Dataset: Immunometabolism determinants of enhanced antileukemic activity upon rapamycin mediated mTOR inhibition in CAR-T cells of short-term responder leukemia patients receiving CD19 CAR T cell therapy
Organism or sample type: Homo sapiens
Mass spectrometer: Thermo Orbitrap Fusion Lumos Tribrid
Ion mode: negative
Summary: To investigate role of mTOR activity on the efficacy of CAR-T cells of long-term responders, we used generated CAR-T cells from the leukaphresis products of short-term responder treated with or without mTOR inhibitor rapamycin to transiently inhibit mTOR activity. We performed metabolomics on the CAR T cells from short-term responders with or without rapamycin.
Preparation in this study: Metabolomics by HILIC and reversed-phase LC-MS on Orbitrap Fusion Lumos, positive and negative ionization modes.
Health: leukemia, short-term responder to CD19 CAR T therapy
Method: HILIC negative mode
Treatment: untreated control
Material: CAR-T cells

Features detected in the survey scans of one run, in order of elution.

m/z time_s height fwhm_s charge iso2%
299.097 719 7.0e4 5 - -
355.978 719 5.3e4 19 - -
113.036 720 2.8e5 3 - -
258.071 720 1.1e5 5 - -
141.023 720 7.4e4 28 - -
116.929 720 3.8e5 12 - -
285.082 721 1.8e5 8 1 -
189.005 721 6.8e4 10 - -
95.025 721 5.3e4 21 - -
346.879 721 4.7e4 23 - -
280.104 721 4.5e4 4 - -
213.049 722 4.4e5 10 - -
113.036 722 3.0e5 2 1 -
305.012 722 1.9e5 8 1 -
368.084 722 1.7e5 4 - -
114.020 722 1.5e5 12 - -
378.055 722 1.4e5 4 - -
195.051 722 9.7e4 35 - -
295.052 722 8.0e4 11 - -
451.087 722 7.6e4 3 - -
272.007 722 5.4e4 4 - -
465.992 722 5.0e4 3 - -
334.008 722 4.9e4 4 - -
140.012 722 4.5e4 4 - -
182.022 722 1.4e5 5 - -
200.033 722 1.2e5 5 - -
388.014 722 1.2e5 4 1 -
99.009 722 5.1e4 7 - -
382.989 722 4.6e4 8 - -
113.036 724 2.7e5 3 - -
147.030 724 2.1e5 15 1 -
176.949 725 9.7e4 31 - -
146.966 725 1.8e5 14 - -
334.939 725 1.4e5 25 1 -
174.088 725 7.2e4 7 - -
294.888 725 6.7e4 24 - -
216.024 725 6.1e4 10 - -
316.926 725 4.6e4 28 - -
256.961 726 4.8e5 26 - -
292.892 726 4.6e5 25 - -
234.921 726 3.3e5 30 - -
314.928 726 2.8e5 29 - -
292.946 726 2.6e5 24 - -
316.980 726 7.5e4 29 1 -
257.961 726 6.9e4 26 - -
213.017 726 6.0e4 15 - -
338.964 726 5.7e4 28 - -
286.951 726 4.7e4 30 - -
294.942 726 4.2e4 24 - -
217.960 726 4.2e4 32 - -
238.969 726 4.1e4 41 - -
98.972 726 5.3e5 25 - -
121.030 726 1.9e5 8 - -
237.950 726 8.4e4 31 - -
506.137 726 6.5e4 5 - -
414.887 726 5.4e4 32 - -
262.990 726 4.5e4 25 - -
330.956 726 4.3e4 18 - -
174.954 727 4.5e5 50 - -
254.961 727 3.4e5 29 - -
156.997 727 2.7e5 81 - -
115.004 727 1.8e5 3 - -
129.056 727 1.5e5 66 - -
484.155 727 1.3e5 5 1 -
374.895 727 1.1e5 26 - -
328.959 727 1.0e5 23 - -
165.041 727 8.9e4 35 - -
315.927 727 6.5e4 28 - -
288.947 727 4.6e4 30 - -
96.976 727 4.6e5 31 - -
288.969 727 5.1e4 4 - -
235.920 728 4.2e4 24 - -
236.917 728 4.1e4 25 - -
96.970 729 3.7e5 17 - -
276.943 729 9.9e4 30 - -
336.910 729 9.0e4 29 1 -
258.957 729 8.8e4 56 - -
248.973 729 6.2e4 83 - -
288.899 729 4.1e4 27 - -
154.947 730 4.9e5 40 - -
99.009 730 5.8e4 7 - -
158.993 730 5.6e4 68 - -
94.981 731 2.4e5 13 - -
101.024 731 2.1e5 57 - -
141.011 731 6.0e4 12 - -
136.991 731 5.5e4 82 - -
168.991 731 5.0e4 9 - -
75.009 731 3.4e5 93 - -
156.944 731 4.3e4 50 - -
156.001 732 6.3e4 76 - -
194.906 732 1.6e5 53 - -
450.041 732 1.3e5 9 1 -
510.062 732 1.0e5 9 1 -
270.898 732 4.3e4 24 - -
404.015 732 4.2e4 5 - -
101.024 733 2.8e5 6 - -
131.035 733 2.2e5 35 1 -
94.981 733 2.5e5 3 - -
121.030 733 2.0e5 6 - -
115.040 733 2.0e5 30 - -
253.009 733 1.6e5 10 - -
117.929 733 6.1e4 33 - -
272.883 733 4.2e4 30 - -
154.947 734 5.8e5 6 - -
428.059 734 5.4e5 9 1 -
78.959 734 3.1e5 9 - -
235.954 734 2.2e5 30 - -
368.038 734 1.1e5 9 - -
532.044 734 6.5e4 9 - -
246.958 734 4.9e4 20 - -
466.015 734 4.7e4 10 - -
274.991 734 5.6e4 8 - -
116.929 735 4.6e5 21 - -
233.924 735 3.0e5 25 1 -
313.931 735 1.5e5 23 - -
263.940 735 6.7e4 24 - -
210.969 735 4.3e4 60 - -
99.009 736 5.7e4 3 - -
173.957 736 3.0e5 26 1 -
155.947 736 5.5e4 31 - -
339.200 736 5.1e4 30 - -
290.942 736 4.5e4 19 - -
232.979 737 4.2e5 26 - -
310.902 737 3.6e5 25 - -
268.942 738 4.2e4 25 - -
136.863 738 4.9e4 82 - -
175.036 738 4.8e4 6 - -
405.032 738 4.4e4 6 - -
288.909 739 3.7e5 22 - -
209.934 739 1.7e5 23 - -
345.011 739 1.2e5 6 - -
212.927 739 1.2e5 24 - -
287.912 739 1.1e5 22 - -
364.889 739 1.0e5 18 - -
268.901 739 8.9e4 22 - -
211.931 739 7.7e4 17 - -
130.957 739 6.0e4 11 - -
289.908 739 5.6e4 13 - -
290.905 739 4.9e4 23 - -
366.886 739 4.8e4 22 - -
78.959 739 3.1e5 3 - -
94.981 739 2.6e5 5 - -
293.891 739 9.0e4 25 - -
166.984 739 8.5e4 23 - -
427.014 739 7.8e4 6 - -
381.009 739 5.1e4 29 - -
134.047 739 4.7e4 13 - -
154.947 740 5.6e5 4 - -
370.869 740 1.5e5 25 - -
311.902 740 7.5e4 25 - -
193.035 740 7.1e4 6 - -
233.979 740 5.3e4 26 - -
214.969 740 5.0e4 25 - -
202.026 740 4.7e4 7 - -
352.929 740 4.3e4 18 - -
295.005 740 4.2e4 19 - -
221.071 740 2.0e5 4 - -
265.098 740 1.9e5 3 - -
201.026 740 1.4e5 57 - -
299.006 740 1.3e5 29 - -
312.899 740 7.1e4 25 - -
231.979 740 5.1e4 10 - -
299.030 740 5.0e4 21 - -
275.032 740 4.8e4 3 - -
206.073 741 1.8e5 2 - -
141.024 741 5.5e4 4 - -
101.024 741 3.6e5 8 - -
171.066 741 3.0e5 3 - -
168.028 741 2.3e5 2 - -
114.027 741 1.9e5 2 - -
253.050 741 1.6e5 3 - -
260.976 741 1.4e5 5 - -
298.932 741 1.4e5 2 - -
228.049 741 1.2e5 2 - -
325.184 741 1.2e5 33 1 -
311.169 741 1.2e5 32 - -
238.911 741 8.0e4 2 - -
127.077 741 7.6e4 3 - -
146.052 741 6.8e4 5 - -
132.030 741 6.7e4 6 - -
267.072 741 5.8e4 5 - -
173.046 741 5.3e4 37 - -
297.153 741 4.6e4 25 - -
269.081 741 4.3e4 3 - -
189.041 741 4.2e4 6 - -
266.005 742 4.7e5 3 - -
94.981 742 4.5e5 5 - -
88.988 742 1.7e5 2 - -
456.846 742 1.6e5 2 - -
234.914 742 1.5e5 2 - -
252.924 742 1.4e5 2 - -
265.929 742 9.4e4 4 - -
276.895 742 7.8e4 2 - -
232.975 742 7.2e4 4 - -
434.864 742 2.5e5 3 - -
421.006 742 1.9e5 2 - -
314.880 742 1.5e5 3 1 -
268.983 742 1.2e5 4 - -
318.877 742 1.1e5 3 - -
444.033 742 1.0e5 4 - -
